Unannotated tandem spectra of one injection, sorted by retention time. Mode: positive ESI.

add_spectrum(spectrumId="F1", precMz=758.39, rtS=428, mz_array=[758.34, 754.37, 733.39, 716.33, 716.29, 715.30, 704.31, 630.61, 614.42, 608.60, 599.48, 577.44, 490.21, 465.68, 461.10, 453.16, 400.18, 388.14, 364.16, 355.21, 348.13, 307.08, 277.11, 216.88, 204.04, 186.03, 185.04, 184.03, 168.01, 164.00, 146.95, 141.13, 120.94, 109.07, 105.33, 102.00], intensity_array=[36, 18, 15, 16, 28, 49, 16, 19, 17, 16, 27, 26, 15, 15, 15, 15, 18, 19, 16, 26, 16, 15, 17, 19, 30, 30, 40, 100, 19, 31, 21, 28, 17, 18, 17, 19])

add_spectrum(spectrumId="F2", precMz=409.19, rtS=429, mz_array=[409.21, 407.21, 407.17, 405.18, 396.22, 390.20, 382.18, 378.83, 378.20, 374.65, 371.08, 370.79, 362.78, 357.15, 341.13, 341.10, 340.15, 339.14, 336.77, 317.10, 288.45, 282.07, 281.59, 253.61, 247.09, 222.07, 222.05, 210.09, 154.97, 121.41, 121.04, 95.06, 93.07, 69.15, 60.04, 50.35], intensity_array=[100, 38, 43, 41, 60, 61, 50, 47, 41, 60, 43, 39, 55, 42, 60, 42, 42, 42, 40, 42, 48, 42, 46, 56, 53, 42, 39, 56, 41, 47, 37, 42, 42, 43, 38, 42])

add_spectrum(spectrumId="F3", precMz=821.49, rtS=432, mz_array=[821.48, 797.37, 763.52, 763.35, 762.29, 761.39, 754.70, 754.34, 753.49, 739.18, 729.32, 720.57, 703.06, 640.46, 626.45, 621.56, 614.09, 553.85, 530.10, 489.70, 447.18, 394.16, 389.15, 378.17, 350.82, 336.06, 213.01, 209.04, 204.05, 200.98, 187.98, 185.03, 184.03, 132.39, 128.49, 114.60], intensity_array=[18, 15, 15, 15, 19, 21, 14, 17, 14, 19, 24, 16, 15, 15, 16, 18, 15, 14, 18, 19, 13, 18, 13, 15, 19, 15, 13, 25, 16, 16, 13, 22, 100, 18, 18, 15])

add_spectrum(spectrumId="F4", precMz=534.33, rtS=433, mz_array=[534.33, 534.21, 532.34, 532.26, 531.30, 531.26, 499.21, 479.43, 474.22, 473.19, 469.69, 466.66, 407.13, 395.20, 377.14, 356.13, 347.46, 309.55, 308.76, 299.50, 294.57, 281.08, 263.61, 256.20, 251.13, 245.59, 244.59, 232.87, 219.12, 204.06, 197.09, 184.03, 176.03, 123.09, 118.04, 112.99], intensity_array=[100, 31, 35, 53, 43, 60, 31, 37, 37, 55, 40, 43, 40, 36, 32, 35, 40, 34, 41, 38, 34, 40, 40, 98, 31, 48, 48, 31, 35, 35, 46, 30, 34, 36, 33, 32])

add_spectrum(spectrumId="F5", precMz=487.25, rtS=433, mz_array=[487.25, 465.24, 464.73, 457.25, 448.14, 436.62, 428.76, 428.72, 417.12, 382.03, 373.15, 365.07, 349.69, 337.15, 334.80, 331.15, 330.82, 309.05, 307.03, 302.81, 275.59, 273.03, 258.01, 256.21, 254.10, 239.04, 235.08, 216.89, 204.94, 195.05, 193.04, 184.02, 175.04, 163.08, 158.07, 135.05], intensity_array=[100, 18, 16, 19, 15, 26, 19, 19, 22, 16, 21, 17, 19, 14, 16, 19, 21, 19, 16, 19, 15, 29, 20, 17, 24, 22, 22, 20, 20, 17, 18, 17, 16, 18, 21, 25])

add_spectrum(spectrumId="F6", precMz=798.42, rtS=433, mz_array=[798.42, 796.45, 796.38, 795.36, 794.36, 743.39, 743.34, 742.36, 742.28, 732.82, 730.30, 706.56, 688.59, 622.14, 619.35, 618.35, 584.37, 534.39, 531.38, 510.03, 495.09, 470.68, 449.29, 443.22, 428.78, 419.21, 400.13, 362.18, 345.09, 221.18, 196.06, 185.05, 184.03, 177.05, 95.14, 48.27], intensity_array=[15, 11, 12, 10, 11, 9, 11, 30, 10, 11, 11, 9, 10, 13, 13, 13, 9, 15, 11, 9, 11, 12, 11, 10, 11, 11, 11, 11, 11, 9, 11, 14, 100, 11, 18, 12])

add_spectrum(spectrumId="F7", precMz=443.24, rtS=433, mz_array=[443.23, 443.13, 436.72, 435.78, 407.23, 398.16, 396.22, 381.41, 380.34, 354.36, 353.79, 341.15, 327.20, 327.16, 320.99, 319.08, 304.12, 297.11, 296.79, 294.12, 275.14, 271.82, 259.04, 250.93, 247.60, 245.60, 223.91, 222.87, 169.09, 166.01, 149.99, 149.11, 131.50, 108.03, 106.06, 99.84], intensity_array=[100, 11, 13, 13, 14, 12, 18, 13, 17, 14, 15, 13, 12, 11, 14, 14, 12, 14, 12, 11, 11, 12, 12, 12, 15, 19, 12, 12, 12, 16, 20, 16, 15, 14, 13, 17])

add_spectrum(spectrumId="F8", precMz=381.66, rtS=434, mz_array=[380.06, 359.13, 353.12, 347.15, 341.45, 341.15, 339.15, 329.01, 323.11, 313.25, 313.11, 289.10, 287.08, 272.11, 267.15, 251.59, 247.98, 241.10, 222.09, 212.00, 199.13, 199.01, 197.04, 193.04, 191.13, 181.01, 171.08, 165.13, 135.05, 131.99, 128.83, 123.01, 111.09, 109.07, 97.08, 80.05], intensity_array=[44, 54, 50, 44, 43, 44, 58, 50, 52, 43, 47, 46, 44, 46, 43, 51, 56, 49, 47, 50, 56, 43, 46, 62, 43, 52, 51, 57, 52, 51, 46, 66, 51, 100, 52, 49])

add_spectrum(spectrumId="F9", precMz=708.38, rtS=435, mz_array=[708.39, 622.27, 618.65, 569.37, 566.61, 530.24, 496.24, 493.70, 478.26, 467.30, 425.59, 424.17, 421.73, 404.69, 403.22, 395.15, 391.20, 389.76, 388.17, 378.15, 376.15, 345.16, 345.04, 332.90, 308.02, 290.16, 186.04, 185.04, 184.06, 184.03, 180.05, 165.09, 163.98, 104.08, 103.26, 70.02], intensity_array=[22, 9, 9, 9, 8, 8, 8, 8, 9, 9, 9, 11, 8, 9, 9, 9, 8, 8, 9, 8, 10, 8, 9, 11, 12, 15, 8, 33, 11, 100, 8, 8, 11, 12, 11, 9])

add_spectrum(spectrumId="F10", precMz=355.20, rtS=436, mz_array=[355.22, 355.18, 309.00, 307.86, 291.35, 287.04, 274.02, 272.10, 262.82, 262.02, 261.75, 261.62, 261.42, 255.45, 254.96, 249.51, 232.05, 215.35, 212.86, 200.98, 200.05, 189.83, 186.97, 184.84, 174.85, 173.09, 156.99, 155.07, 143.02, 142.13, 137.10, 135.07, 123.09, 118.89, 109.08], intensity_array=[56, 49, 40, 39, 49, 46, 33, 40, 42, 28, 17, 20, 22, 18, 15, 5, 57, 12, 41, 26, 26, 33, 29, 37, 40, 53, 40, 43, 33, 38, 24, 53, 48, 25, 100])

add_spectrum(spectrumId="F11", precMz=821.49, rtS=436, mz_array=[772.27, 761.40, 761.32, 742.54, 701.56, 690.60, 656.50, 637.36, 609.34, 587.16, 553.15, 528.07, 482.08, 470.20, 416.30, 411.01, 407.11, 375.21, 342.10, 336.05, 332.12, 328.96, 315.09, 300.86, 282.21, 226.13, 199.99, 184.03, 182.63, 172.66, 169.03, 145.02, 126.03, 84.27, 82.76, 60.58], intensity_array=[10, 12, 22, 10, 15, 12, 12, 14, 10, 10, 11, 12, 11, 18, 14, 10, 11, 13, 13, 15, 12, 14, 11, 11, 16, 10, 10, 100, 17, 12, 15, 14, 29, 12, 18, 14])

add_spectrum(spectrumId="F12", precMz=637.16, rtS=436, mz_array=[637.27, 637.20, 635.29, 633.22, 583.14, 582.70, 582.11, 581.11, 579.21, 525.06, 498.16, 495.34, 490.20, 478.25, 469.02, 438.98, 414.16, 395.92, 393.00, 374.28, 374.15, 352.25, 321.15, 312.04, 307.11, 286.24, 274.16, 264.94, 249.11, 204.04, 199.11, 196.93, 169.09, 159.04, 121.07, 77.27], intensity_array=[65, 36, 38, 36, 37, 43, 45, 100, 50, 32, 42, 37, 34, 41, 38, 37, 35, 35, 39, 42, 42, 41, 35, 44, 32, 58, 37, 41, 45, 40, 39, 38, 38, 41, 44, 38])

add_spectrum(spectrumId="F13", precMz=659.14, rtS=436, mz_array=[659.14, 642.29, 609.27, 599.13, 589.60, 569.35, 550.18, 494.78, 490.67, 489.08, 435.71, 422.76, 420.00, 403.19, 385.19, 345.09, 337.21, 335.09, 323.11, 322.78, 298.16, 297.17, 289.07, 267.05, 264.12, 242.99, 237.03, 211.09, 203.38, 184.03, 167.95, 132.06, 125.11, 111.05, 101.04, 66.45], intensity_array=[100, 45, 40, 74, 36, 38, 44, 40, 43, 39, 46, 35, 39, 41, 35, 37, 43, 53, 43, 40, 41, 56, 39, 47, 50, 36, 38, 36, 52, 41, 56, 43, 51, 62, 49, 39])

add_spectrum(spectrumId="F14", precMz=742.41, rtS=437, mz_array=[657.49, 651.61, 642.46, 599.39, 592.17, 569.36, 561.39, 519.26, 389.16, 388.15, 376.24, 366.13, 360.17, 297.12, 293.20, 289.03, 281.23, 207.96, 203.14, 185.03, 184.03, 183.81, 180.60, 168.04, 159.65, 141.13, 135.08, 135.06, 134.98, 124.97, 112.24, 105.54, 103.46, 82.82, 61.27, 47.53], intensity_array=[7, 8, 8, 10, 7, 7, 8, 7, 12, 8, 7, 7, 7, 7, 7, 8, 9, 7, 10, 14, 100, 8, 7, 7, 9, 9, 9, 12, 10, 8, 9, 8, 8, 7, 7, 9])

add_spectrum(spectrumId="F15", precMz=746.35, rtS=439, mz_array=[744.33, 720.04, 704.32, 603.39, 563.42, 562.39, 561.39, 554.81, 522.15, 507.15, 426.73, 422.19, 395.14, 392.14, 391.19, 388.17, 385.19, 385.16, 377.19, 364.18, 362.24, 350.20, 203.10, 187.11, 185.03, 184.03, 176.13, 166.02, 163.29, 157.06, 155.58, 153.25, 149.11, 148.09, 129.40, 100.25], intensity_array=[15, 10, 17, 14, 14, 15, 11, 10, 11, 13, 10, 10, 10, 10, 11, 10, 23, 10, 10, 19, 11, 10, 9, 10, 20, 100, 10, 9, 10, 10, 13, 12, 11, 10, 12, 10])

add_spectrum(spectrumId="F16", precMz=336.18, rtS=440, mz_array=[336.18, 332.62, 331.49, 318.92, 297.86, 292.64, 291.84, 278.83, 270.07, 258.83, 244.09, 226.89, 226.08, 225.08, 224.08, 215.52, 205.52, 198.99, 196.09, 195.05, 191.25, 184.08, 175.11, 169.90, 166.29, 158.68, 154.91, 152.07, 151.76, 150.36, 150.06, 144.03, 138.56, 132.07, 109.07, 101.80], intensity_array=[46, 12, 11, 12, 15, 8, 12, 10, 12, 12, 14, 11, 12, 23, 100, 9, 15, 14, 11, 23, 13, 13, 11, 14, 18, 7, 12, 9, 13, 10, 16, 10, 15, 12, 14, 20])

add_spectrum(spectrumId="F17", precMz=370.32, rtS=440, mz_array=[370.32, 370.24, 370.21, 368.34, 368.21, 354.80, 351.46, 342.82, 331.13, 323.00, 321.87, 316.42, 287.84, 285.10, 272.11, 266.86, 254.58, 235.17, 226.82, 221.85, 218.87, 214.08, 209.94, 201.83, 200.08, 194.87, 193.94, 184.02, 179.07, 174.14, 153.80, 131.05, 121.00, 99.05, 93.95, 90.74], intensity_array=[100, 28, 24, 41, 28, 28, 29, 25, 21, 21, 21, 27, 33, 25, 28, 23, 20, 22, 24, 26, 21, 26, 23, 25, 25, 26, 21, 23, 24, 29, 22, 21, 30, 30, 21, 24])

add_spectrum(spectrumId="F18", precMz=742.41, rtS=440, mz_array=[739.36, 703.29, 606.88, 605.46, 597.40, 566.36, 561.40, 415.15, 413.18, 411.07, 388.17, 378.20, 363.20, 360.19, 326.53, 313.24, 298.25, 288.85, 270.18, 263.04, 260.80, 205.17, 201.99, 186.04, 185.03, 184.03, 168.04, 165.05, 145.03, 138.02, 135.08, 116.57, 109.08, 93.90, 58.07, 56.50], intensity_array=[9, 11, 11, 8, 10, 8, 10, 9, 9, 8, 11, 9, 27, 10, 8, 10, 10, 9, 12, 8, 9, 9, 9, 12, 22, 100, 9, 9, 10, 11, 9, 9, 24, 9, 11, 10])

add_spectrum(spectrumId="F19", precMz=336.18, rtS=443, mz_array=[336.18, 333.25, 312.87, 293.11, 289.81, 267.15, 231.42, 228.93, 226.37, 226.09, 225.14, 225.08, 224.08, 223.52, 209.07, 196.05, 184.04, 183.06, 178.08, 166.94, 165.05, 164.10, 160.09, 152.07, 150.05, 130.59, 122.42, 122.05, 119.06, 119.02, 114.10, 112.09, 111.06, 89.42, 56.65, 45.44], intensity_array=[32, 5, 5, 5, 7, 6, 7, 6, 5, 10, 5, 7, 100, 7, 7, 6, 6, 7, 6, 5, 7, 5, 6, 6, 7, 6, 7, 5, 6, 6, 7, 7, 6, 6, 6, 7])

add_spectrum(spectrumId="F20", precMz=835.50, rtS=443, mz_array=[835.51, 816.30, 713.54, 670.48, 652.41, 651.41, 649.37, 623.29, 621.26, 577.38, 575.37, 547.19, 540.08, 504.74, 452.23, 440.98, 421.14, 391.19, 378.18, 350.10, 337.06, 312.17, 282.21, 244.94, 205.05, 204.04, 187.07, 186.50, 184.03, 179.48, 172.85, 124.97, 113.50, 106.90, 66.41, 55.09], intensity_array=[9, 9, 11, 10, 15, 10, 9, 10, 10, 12, 10, 11, 10, 9, 12, 10, 9, 12, 11, 14, 11, 11, 11, 9, 9, 10, 12, 10, 100, 13, 11, 12, 16, 12, 14, 13])

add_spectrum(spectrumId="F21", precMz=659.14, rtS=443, mz_array=[659.13, 618.24, 615.17, 579.21, 524.39, 520.39, 496.15, 478.20, 472.13, 442.70, 437.21, 426.16, 417.10, 375.06, 366.07, 361.20, 332.11, 331.10, 325.30, 323.11, 302.13, 289.34, 276.10, 268.99, 267.14, 267.06, 264.12, 259.11, 257.22, 228.15, 225.12, 219.08, 207.06, 184.04, 163.07, 109.04], intensity_array=[90, 59, 52, 56, 67, 71, 59, 52, 58, 59, 70, 51, 52, 56, 52, 66, 66, 63, 52, 53, 59, 66, 52, 55, 53, 100, 51, 60, 63, 73, 59, 67, 48, 74, 56, 56])

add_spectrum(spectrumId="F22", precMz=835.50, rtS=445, mz_array=[835.50, 816.69, 788.35, 787.35, 770.31, 735.49, 729.36, 695.48, 694.06, 684.76, 670.50, 651.38, 581.23, 502.20, 470.18, 462.20, 426.00, 407.07, 398.17, 374.26, 373.14, 363.24, 359.08, 215.12, 205.23, 204.03, 185.03, 184.03, 183.01, 171.32, 144.03, 137.81, 124.98, 73.61, 65.52, 56.71], intensity_array=[9, 8, 7, 7, 10, 9, 7, 7, 7, 8, 14, 8, 7, 7, 7, 7, 7, 10, 8, 7, 9, 7, 8, 7, 8, 9, 17, 100, 9, 7, 8, 8, 10, 9, 8, 7])

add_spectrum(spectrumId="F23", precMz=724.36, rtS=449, mz_array=[722.35, 681.33, 659.15, 584.37, 583.38, 550.60, 496.19, 492.41, 445.13, 437.94, 415.15, 410.91, 395.15, 390.16, 383.14, 364.17, 362.20, 361.19, 361.05, 281.23, 265.75, 203.13, 201.12, 185.04, 184.03, 176.02, 172.08, 171.06, 153.05, 146.95, 129.58, 129.02, 119.06, 110.08, 93.05, 90.67], intensity_array=[28, 26, 29, 38, 71, 24, 27, 27, 24, 25, 26, 22, 26, 29, 24, 24, 41, 99, 24, 24, 22, 25, 26, 22, 100, 61, 23, 26, 23, 25, 22, 22, 25, 32, 23, 24])

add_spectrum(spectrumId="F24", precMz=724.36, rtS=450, mz_array=[722.36, 677.27, 661.58, 584.38, 583.45, 583.37, 511.70, 504.64, 489.30, 427.12, 402.68, 370.00, 364.18, 362.19, 361.19, 359.21, 353.17, 346.20, 325.08, 279.21, 264.21, 237.14, 225.22, 205.15, 203.13, 184.03, 176.01, 155.16, 146.95, 141.13, 135.09, 125.07, 121.08, 91.89, 91.60, 64.39], intensity_array=[20, 14, 18, 30, 15, 34, 14, 14, 15, 14, 14, 14, 24, 24, 59, 15, 14, 14, 15, 14, 15, 18, 14, 14, 25, 100, 44, 17, 14, 22, 25, 15, 17, 14, 14, 15])

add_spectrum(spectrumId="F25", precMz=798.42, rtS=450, mz_array=[798.41, 742.37, 742.30, 741.31, 733.32, 732.33, 729.18, 719.27, 714.32, 684.87, 638.56, 553.16, 550.45, 516.21, 515.37, 494.22, 485.25, 435.09, 428.85, 388.15, 376.53, 347.12, 325.06, 275.21, 257.10, 212.02, 186.98, 185.04, 184.03, 184.00, 183.80, 168.04, 125.31, 121.81, 66.28, 58.92], intensity_array=[11, 13, 12, 11, 9, 7, 8, 7, 8, 7, 7, 7, 7, 7, 8, 8, 8, 7, 9, 8, 8, 7, 7, 7, 11, 7, 8, 14, 100, 8, 8, 7, 9, 8, 8, 8])

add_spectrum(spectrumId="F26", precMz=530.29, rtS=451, mz_array=[530.29, 515.29, 513.22, 501.11, 474.21, 464.25, 458.91, 391.18, 382.63, 375.24, 362.76, 344.59, 341.11, 317.10, 313.14, 302.11, 299.43, 298.93, 272.83, 272.22, 263.06, 251.05, 249.99, 240.07, 235.95, 229.19, 228.18, 223.77, 183.53, 182.02, 173.10, 137.06, 120.71, 119.06, 86.13, 79.48], intensity_array=[99, 16, 17, 20, 17, 16, 17, 18, 19, 20, 17, 23, 46, 19, 18, 21, 20, 24, 17, 22, 21, 16, 21, 27, 16, 21, 100, 16, 22, 20, 19, 18, 18, 22, 20, 18])

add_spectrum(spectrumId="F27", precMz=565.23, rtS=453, mz_array=[565.23, 565.17, 565.09, 563.24, 563.07, 562.24, 522.67, 516.67, 496.18, 491.16, 476.25, 467.25, 464.26, 463.93, 462.23, 453.20, 430.44, 405.18, 397.16, 353.15, 345.15, 342.14, 341.14, 333.02, 314.52, 312.13, 311.09, 309.73, 293.12, 240.48, 239.98, 235.07, 226.90, 219.13, 184.03, 176.10], intensity_array=[100, 17, 19, 18, 18, 18, 19, 19, 17, 25, 20, 19, 25, 22, 25, 22, 19, 17, 18, 18, 19, 19, 19, 24, 26, 19, 22, 18, 21, 27, 19, 26, 18, 19, 22, 20])

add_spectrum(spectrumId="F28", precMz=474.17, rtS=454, mz_array=[474.27, 474.17, 471.21, 463.23, 430.80, 429.15, 419.21, 362.07, 358.54, 357.05, 311.47, 302.07, 282.56, 277.55, 275.62, 261.14, 250.89, 242.06, 238.09, 235.98, 204.08, 202.08, 193.96, 193.10, 179.10, 174.11, 159.01, 147.09, 133.09, 123.01, 119.02, 109.04, 107.03, 104.08, 55.00, 47.07], intensity_array=[29, 100, 26, 27, 25, 33, 25, 39, 36, 25, 28, 36, 27, 27, 33, 33, 27, 32, 39, 34, 26, 51, 32, 27, 32, 25, 30, 47, 29, 35, 29, 33, 30, 38, 40, 28])

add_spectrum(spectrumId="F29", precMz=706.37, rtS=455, mz_array=[706.43, 706.37, 704.25, 703.26, 662.17, 636.22, 582.12, 478.23, 452.76, 421.15, 395.18, 393.14, 374.25, 372.78, 341.22, 341.11, 340.21, 339.24, 339.21, 266.21, 265.19, 259.71, 223.04, 191.06, 185.05, 184.03, 182.34, 170.08, 144.19, 124.97, 123.09, 121.59, 108.56, 96.32, 58.36, 56.04], intensity_array=[11, 16, 10, 11, 11, 11, 10, 10, 10, 10, 12, 14, 11, 10, 11, 11, 17, 14, 11, 10, 12, 13, 10, 12, 10, 100, 14, 13, 13, 10, 10, 14, 10, 11, 10, 11])

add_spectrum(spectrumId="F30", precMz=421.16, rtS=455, mz_array=[405.13, 402.20, 335.12, 325.10, 307.10, 301.07, 297.98, 289.11, 257.40, 252.04, 246.59, 237.03, 216.53, 207.07, 195.92, 193.00, 184.03, 181.04, 171.12, 162.98, 162.91, 155.06, 154.02, 153.06, 153.02, 149.09, 147.09, 138.22, 127.04, 127.00, 123.09, 91.03, 85.03, 48.13, 47.73, 47.62], intensity_array=[45, 55, 65, 51, 44, 45, 44, 50, 51, 48, 59, 48, 52, 45, 48, 45, 76, 49, 48, 45, 45, 52, 44, 44, 100, 44, 50, 47, 52, 46, 45, 52, 45, 54, 46, 60])

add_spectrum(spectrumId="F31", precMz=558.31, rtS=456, mz_array=[558.41, 558.30, 541.27, 510.19, 497.39, 462.22, 398.26, 375.22, 361.12, 358.03, 344.24, 336.38, 335.11, 331.05, 328.14, 288.87, 281.48, 270.92, 258.21, 257.21, 256.21, 254.20, 252.92, 244.90, 238.08, 221.14, 203.06, 197.05, 188.87, 184.74, 183.06, 166.51, 137.86, 122.76, 83.60, 57.98], intensity_array=[25, 100, 19, 25, 21, 20, 17, 27, 20, 25, 22, 18, 18, 20, 20, 18, 27, 18, 24, 18, 50, 20, 17, 18, 20, 27, 19, 27, 18, 29, 25, 29, 24, 27, 21, 20])

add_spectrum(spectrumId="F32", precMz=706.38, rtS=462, mz_array=[706.38, 706.29, 624.62, 573.25, 567.27, 548.69, 516.65, 509.35, 479.32, 468.69, 463.04, 450.17, 439.62, 402.68, 398.53, 395.23, 394.25, 377.17, 376.23, 375.22, 339.30, 339.21, 335.14, 325.20, 262.21, 240.94, 223.04, 189.94, 186.03, 184.03, 140.94, 111.06, 103.64, 102.38, 61.61, 52.25], intensity_array=[12, 7, 7, 8, 7, 7, 8, 8, 6, 7, 7, 7, 8, 11, 6, 8, 6, 7, 7, 7, 7, 9, 7, 8, 6, 8, 8, 8, 6, 100, 7, 7, 6, 7, 6, 8])

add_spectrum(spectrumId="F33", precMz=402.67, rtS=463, mz_array=[402.70, 400.68, 382.66, 368.10, 359.11, 347.11, 343.12, 342.15, 342.10, 341.27, 341.10, 337.12, 335.13, 293.11, 286.07, 278.61, 263.55, 259.59, 237.13, 237.00, 230.57, 223.91, 198.25, 198.03, 184.04, 180.91, 171.09, 171.03, 162.99, 160.99, 155.14, 154.02, 151.99, 124.97, 95.07, 68.94], intensity_array=[29, 22, 25, 22, 26, 25, 43, 24, 60, 29, 100, 28, 34, 23, 25, 25, 30, 23, 22, 22, 27, 22, 22, 29, 22, 28, 23, 22, 21, 22, 29, 25, 23, 25, 29, 28])

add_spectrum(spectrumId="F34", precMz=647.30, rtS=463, mz_array=[647.29, 553.17, 523.40, 522.78, 520.37, 451.65, 431.09, 401.26, 365.05, 349.11, 338.20, 337.13, 337.10, 337.03, 336.14, 335.15, 335.05, 334.84, 333.94, 333.20, 319.15, 305.70, 293.84, 292.97, 276.07, 275.13, 264.21, 263.08, 256.16, 254.10, 245.06, 236.19, 223.98, 184.03, 132.78, 69.73], intensity_array=[11, 11, 13, 15, 11, 11, 11, 12, 13, 22, 11, 14, 13, 22, 18, 100, 11, 13, 14, 19, 11, 15, 15, 15, 15, 12, 16, 18, 12, 12, 13, 13, 14, 13, 12, 11])

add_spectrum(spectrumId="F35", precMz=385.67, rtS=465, mz_array=[383.07, 368.36, 367.54, 359.12, 357.94, 344.12, 341.11, 335.12, 330.50, 328.82, 326.27, 326.11, 321.13, 311.13, 304.11, 303.11, 297.27, 285.11, 257.58, 254.58, 217.07, 208.56, 206.54, 195.06, 185.04, 184.03, 182.03, 159.88, 147.08, 142.12, 141.02, 135.09, 133.96, 121.04, 114.04, 92.00], intensity_array=[26, 35, 26, 27, 26, 28, 100, 27, 39, 29, 31, 26, 33, 29, 28, 31, 28, 33, 39, 31, 35, 28, 35, 28, 31, 27, 25, 29, 30, 39, 29, 24, 27, 25, 33, 32])

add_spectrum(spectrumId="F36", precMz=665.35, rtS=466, mz_array=[628.76, 624.28, 624.24, 605.29, 605.26, 529.01, 494.16, 451.15, 443.38, 429.14, 412.73, 374.27, 353.18, 348.62, 338.12, 336.22, 336.14, 335.15, 313.27, 308.96, 298.85, 292.83, 284.09, 277.81, 275.06, 268.10, 259.12, 236.05, 224.07, 213.09, 209.93, 187.07, 184.03, 166.23, 125.92, 51.06], intensity_array=[10, 10, 9, 9, 9, 9, 10, 9, 10, 10, 9, 10, 11, 11, 10, 12, 46, 100, 10, 8, 9, 9, 10, 8, 10, 9, 10, 9, 9, 10, 8, 9, 24, 9, 12, 10])

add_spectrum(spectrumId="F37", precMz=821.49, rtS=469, mz_array=[821.48, 819.35, 789.37, 761.38, 734.72, 717.03, 712.65, 672.47, 670.48, 654.52, 637.36, 620.91, 512.22, 507.18, 478.37, 422.18, 421.17, 419.19, 407.21, 381.17, 378.34, 365.08, 347.84, 310.24, 207.96, 200.99, 185.03, 184.03, 183.76, 151.53, 131.86, 124.97, 104.08, 79.99, 61.75, 47.77], intensity_array=[10, 6, 6, 9, 6, 6, 6, 6, 6, 6, 6, 6, 6, 7, 6, 7, 6, 8, 6, 7, 6, 7, 6, 7, 7, 11, 6, 100, 7, 6, 7, 6, 5, 5, 8, 6])

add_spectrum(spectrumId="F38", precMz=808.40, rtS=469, mz_array=[805.42, 790.38, 788.43, 753.30, 745.33, 678.60, 650.61, 626.36, 624.38, 623.37, 604.54, 536.39, 530.22, 524.34, 485.21, 481.18, 440.60, 421.15, 407.15, 313.19, 287.05, 237.09, 210.05, 198.04, 186.05, 185.04, 184.03, 183.31, 182.75, 173.09, 157.01, 127.36, 124.97, 123.09, 118.26, 95.07], intensity_array=[6, 8, 7, 7, 7, 8, 6, 8, 7, 23, 6, 7, 9, 7, 7, 7, 9, 6, 7, 7, 6, 8, 7, 7, 10, 15, 100, 7, 7, 6, 8, 6, 9, 10, 8, 6])

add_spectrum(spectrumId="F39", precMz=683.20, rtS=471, mz_array=[683.30, 683.20, 681.34, 681.27, 680.26, 679.27, 667.20, 665.19, 625.24, 581.21, 521.37, 479.07, 461.12, 422.73, 401.17, 386.07, 370.83, 368.79, 365.09, 322.12, 317.18, 311.19, 280.18, 277.01, 276.18, 254.10, 245.22, 234.07, 185.04, 184.06, 184.03, 177.09, 163.97, 156.03, 149.10, 115.06], intensity_array=[30, 34, 27, 36, 30, 27, 24, 35, 27, 26, 39, 25, 29, 32, 27, 25, 26, 27, 35, 24, 24, 44, 24, 35, 24, 29, 27, 29, 30, 26, 100, 24, 28, 25, 27, 29])

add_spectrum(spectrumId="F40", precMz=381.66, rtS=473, mz_array=[379.15, 379.08, 362.13, 361.12, 343.12, 337.12, 322.09, 321.15, 319.12, 306.10, 303.21, 297.23, 297.11, 283.22, 282.22, 281.10, 280.95, 269.13, 265.14, 257.16, 246.25, 227.62, 224.46, 213.11, 208.60, 205.15, 198.04, 194.06, 184.03, 179.93, 168.06, 162.91, 156.99, 124.97, 94.37, 58.23], intensity_array=[38, 30, 31, 60, 100, 38, 34, 32, 27, 31, 41, 41, 41, 39, 41, 33, 31, 33, 29, 30, 29, 31, 30, 29, 44, 30, 36, 27, 50, 40, 43, 29, 31, 37, 30, 38])

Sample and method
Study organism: Bryozoans and Tunicates
Mass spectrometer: maXis
Preparation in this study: Extracted with ethyl acetate and methanol; UPLC-MS/MS on a Bruker maXis qTOF.
Study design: Benthic interaction samples (mostly bryozoans and tunicates) were collected from ARMS plates in Moorea.
Run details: method: UPLC-MS/MS qTOF maXis; extract: ethyl acetate and methanol; setting: ARMS plates, Moorea, Pacific Ocean
Dataset: Moorea Interactions 2014 UPLC-MS/MS qTOF Maxis
Keywords: Test complete submission
Repository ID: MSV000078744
